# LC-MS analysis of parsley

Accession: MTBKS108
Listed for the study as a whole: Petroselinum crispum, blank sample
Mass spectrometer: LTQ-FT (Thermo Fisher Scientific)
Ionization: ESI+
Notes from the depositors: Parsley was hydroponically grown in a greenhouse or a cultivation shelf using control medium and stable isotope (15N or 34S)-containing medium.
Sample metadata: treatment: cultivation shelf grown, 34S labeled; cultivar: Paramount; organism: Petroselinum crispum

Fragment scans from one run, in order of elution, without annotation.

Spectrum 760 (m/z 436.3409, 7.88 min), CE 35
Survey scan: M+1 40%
strong (>30%): 391.0189
weak (<5%): 149.0435

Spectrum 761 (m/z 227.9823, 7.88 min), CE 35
strong (>30%): 186.9915

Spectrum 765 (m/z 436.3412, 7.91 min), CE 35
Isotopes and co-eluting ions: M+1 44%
strong (>30%): 391.1492
weak (<5%): 390.3966

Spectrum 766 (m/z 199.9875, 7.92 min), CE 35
strong (>30%): 158.8717

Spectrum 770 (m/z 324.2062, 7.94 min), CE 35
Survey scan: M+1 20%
strong (>30%): 268.1235

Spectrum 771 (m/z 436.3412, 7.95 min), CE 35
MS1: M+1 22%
strong (>30%): 391.0388

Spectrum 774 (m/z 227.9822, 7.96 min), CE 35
strong (>30%): 187.0134

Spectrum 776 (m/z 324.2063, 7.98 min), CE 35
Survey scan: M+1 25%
strong (>30%): 268.1738

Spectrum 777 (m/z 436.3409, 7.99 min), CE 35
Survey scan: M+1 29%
strong (>30%): 391.1614
medium (5-30%): 149.0557 390.4232

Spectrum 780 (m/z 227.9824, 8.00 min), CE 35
strong (>30%): 186.8642

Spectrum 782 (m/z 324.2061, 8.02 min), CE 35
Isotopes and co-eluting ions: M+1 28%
strong (>30%): 268.1427

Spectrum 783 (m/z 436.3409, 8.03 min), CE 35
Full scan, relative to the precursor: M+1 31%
strong (>30%): 391.1051
medium (5-30%): 390.3240 395.0926

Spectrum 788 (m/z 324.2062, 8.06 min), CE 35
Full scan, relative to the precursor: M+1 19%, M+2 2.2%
strong (>30%): 268.1725

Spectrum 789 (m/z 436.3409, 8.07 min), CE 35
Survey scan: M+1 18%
strong (>30%): 391.0949

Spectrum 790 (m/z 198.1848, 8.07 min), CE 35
strong (>30%): 69.0545 81.0497 83.0129 92.9627 94.9850 96.9568 107.0152 111.0345 114.0736 121.0224 157.0236 180.0302
medium (5-30%): 67.0256 70.9594 72.0672 78.9686 86.0449 109.0215 110.1279 123.1081 124.0857 125.0571 128.1187 135.0425 139.0603 142.0993 163.1915 181.1479

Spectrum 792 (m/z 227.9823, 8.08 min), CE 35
strong (>30%): 186.8780

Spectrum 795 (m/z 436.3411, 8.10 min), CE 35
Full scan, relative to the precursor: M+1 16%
strong (>30%): 390.9830
weak (<5%): 148.9139

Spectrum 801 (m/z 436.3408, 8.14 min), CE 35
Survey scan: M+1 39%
strong (>30%): 391.1957
medium (5-30%): 148.9881
weak (<5%): 394.8117

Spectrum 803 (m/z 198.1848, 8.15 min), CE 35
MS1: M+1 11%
strong (>30%): 68.9670 81.0394 83.0114 92.9636 94.9597 97.0035 100.0621 107.0734 111.0880 114.0723 120.9723 156.9112 180.0185
medium (5-30%): 66.9688 72.0891 78.9645 84.9806 85.9703 91.1127 108.9938 125.0868 128.1236 135.0171 139.1502 156.1128 163.1460 181.1270

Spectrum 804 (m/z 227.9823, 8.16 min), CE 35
strong (>30%): 186.8823

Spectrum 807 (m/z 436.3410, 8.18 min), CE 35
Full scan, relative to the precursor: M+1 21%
strong (>30%): 391.1251
medium (5-30%): 149.0509

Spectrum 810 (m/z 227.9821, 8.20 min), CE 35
strong (>30%): 186.9791

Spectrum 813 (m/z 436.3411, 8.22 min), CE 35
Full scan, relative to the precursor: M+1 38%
strong (>30%): 391.0189
medium (5-30%): 149.0701

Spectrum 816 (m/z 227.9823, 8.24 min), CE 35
strong (>30%): 186.8859

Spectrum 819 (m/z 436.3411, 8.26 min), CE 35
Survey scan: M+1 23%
strong (>30%): 391.1612
medium (5-30%): 390.3922 394.9538

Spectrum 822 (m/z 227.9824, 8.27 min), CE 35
strong (>30%): 186.9532

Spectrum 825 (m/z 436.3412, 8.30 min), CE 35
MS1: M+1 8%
strong (>30%): 391.0881

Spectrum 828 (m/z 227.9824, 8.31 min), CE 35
strong (>30%): 187.0101

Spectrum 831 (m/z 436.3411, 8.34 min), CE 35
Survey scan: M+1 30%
strong (>30%): 391.1944

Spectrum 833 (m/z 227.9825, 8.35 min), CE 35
strong (>30%): 186.9432

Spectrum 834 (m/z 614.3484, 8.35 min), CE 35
strong (>30%): 358.0640 552.5848 566.5206 567.5020 568.2032 570.1232 592.0115 595.3161 608.2579
medium (5-30%): 355.0980 362.1453 482.3804 487.1838 554.9306 558.9068 577.3337 588.6072 589.7785 590.8649

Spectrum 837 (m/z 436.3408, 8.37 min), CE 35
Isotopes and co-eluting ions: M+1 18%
strong (>30%): 391.0007

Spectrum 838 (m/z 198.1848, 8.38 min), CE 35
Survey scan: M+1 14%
strong (>30%): 69.0364 81.0481 82.9612 93.0455 95.0361 97.1024 100.0859 107.0584 111.0691 120.9823 157.0272 180.0502
medium (5-30%): 66.9825 71.0629 72.0295 78.9419 86.0615 108.9876 109.9744 114.1213 123.0197 123.9842 125.1067 128.0939 135.1607 139.1530 181.1918
weak (<5%): 138.0102

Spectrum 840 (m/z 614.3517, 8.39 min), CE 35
strong (>30%): 456.4344 548.8044 560.9654 573.7324 585.5494 595.8243 602.8019

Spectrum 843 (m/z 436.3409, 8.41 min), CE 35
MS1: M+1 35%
strong (>30%): 390.9647
medium (5-30%): 148.9618

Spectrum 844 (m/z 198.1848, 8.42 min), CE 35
strong (>30%): 69.0059 80.9823 82.9651 93.0429 95.0556 96.9571 100.0581 106.9899 111.0964 121.0939 157.0345 180.1114
medium (5-30%): 67.0152 71.0869 72.1067 78.9618 86.0445 91.0862 109.0462 114.0040 124.0787 125.0976 127.9961 135.0717 138.1813 142.1708 163.1956 181.1941

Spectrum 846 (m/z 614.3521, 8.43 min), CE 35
strong (>30%): 486.5366 568.6780 571.0065 572.3806 596.2651 604.8150 606.2217
medium (5-30%): 305.8140 544.0939 555.1844 578.1713 597.0585 599.1093 600.0836

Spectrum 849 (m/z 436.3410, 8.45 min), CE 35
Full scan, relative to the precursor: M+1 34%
strong (>30%): 391.0524
medium (5-30%): 390.4174

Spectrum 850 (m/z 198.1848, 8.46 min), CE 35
strong (>30%): 68.9551 81.0308 82.9340 93.0290 95.1068 96.9579 107.0383 110.9576 121.0158 128.0957 156.9785 180.0540
medium (5-30%): 71.0301 72.0480 79.0183 85.0408 86.0217 100.0172 109.0353 114.0352 123.0376 124.1473 125.0616 134.9975 138.1368 139.0320 156.0998 163.1815

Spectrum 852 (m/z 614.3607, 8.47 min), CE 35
strong (>30%): 356.0270 464.2745 568.9573 572.9033 577.7957 582.3832 586.5600 595.8824 599.0887
medium (5-30%): 264.1193 515.0983 555.2012 596.8984 604.9617

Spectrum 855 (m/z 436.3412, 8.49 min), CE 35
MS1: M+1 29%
strong (>30%): 391.0497
medium (5-30%): 390.1964
weak (<5%): 149.0654

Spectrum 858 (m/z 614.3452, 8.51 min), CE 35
strong (>30%): 375.0220 555.0972 555.7411 568.1323 573.0402 592.7985 595.6078
medium (5-30%): 357.1852 387.3196 550.6993 552.2355 553.7672 573.9033 585.6248 589.8795 596.3363 605.1230

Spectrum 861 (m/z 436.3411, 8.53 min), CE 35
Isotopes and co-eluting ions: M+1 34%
strong (>30%): 391.0395
medium (5-30%): 390.3292 394.9762
weak (<5%): 278.9904

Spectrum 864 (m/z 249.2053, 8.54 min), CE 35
strong (>30%): 173.1270
medium (5-30%): 100.9897 114.9579 116.9892 174.9017 193.1307 203.1279 207.8914 221.1160 231.1329
weak (<5%): 205.0623

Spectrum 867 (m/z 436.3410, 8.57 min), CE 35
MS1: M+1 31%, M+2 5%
strong (>30%): 391.0704
medium (5-30%): 149.0480

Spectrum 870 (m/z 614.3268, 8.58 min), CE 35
strong (>30%): 426.2707 539.1185 581.7137 584.8635 593.5881 596.4361 608.6341
medium (5-30%): 431.0309 554.8404 567.5701 572.3635 579.7879 583.2120 595.8206 597.0446 598.3261

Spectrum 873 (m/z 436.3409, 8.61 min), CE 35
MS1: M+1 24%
strong (>30%): 391.0941

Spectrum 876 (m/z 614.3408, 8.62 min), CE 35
strong (>30%): 554.9366 567.8898 572.9225 574.9174 595.8051
medium (5-30%): 223.1161 227.1867 361.3071 415.3264 518.1618 571.8871 573.7538 577.5783 578.7619 589.3836 597.6112

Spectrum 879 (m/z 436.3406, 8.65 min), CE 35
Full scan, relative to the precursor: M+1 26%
strong (>30%): 391.2195
medium (5-30%): 395.0213
weak (<5%): 148.9329

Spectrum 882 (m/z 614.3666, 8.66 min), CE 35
strong (>30%): 359.2166 570.7680 572.6184 595.7924
medium (5-30%): 191.8869 512.0313 518.1570 555.0432 567.3045 584.0117 588.9337 596.3975 597.5263 603.6217

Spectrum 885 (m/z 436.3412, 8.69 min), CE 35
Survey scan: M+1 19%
strong (>30%): 391.0390
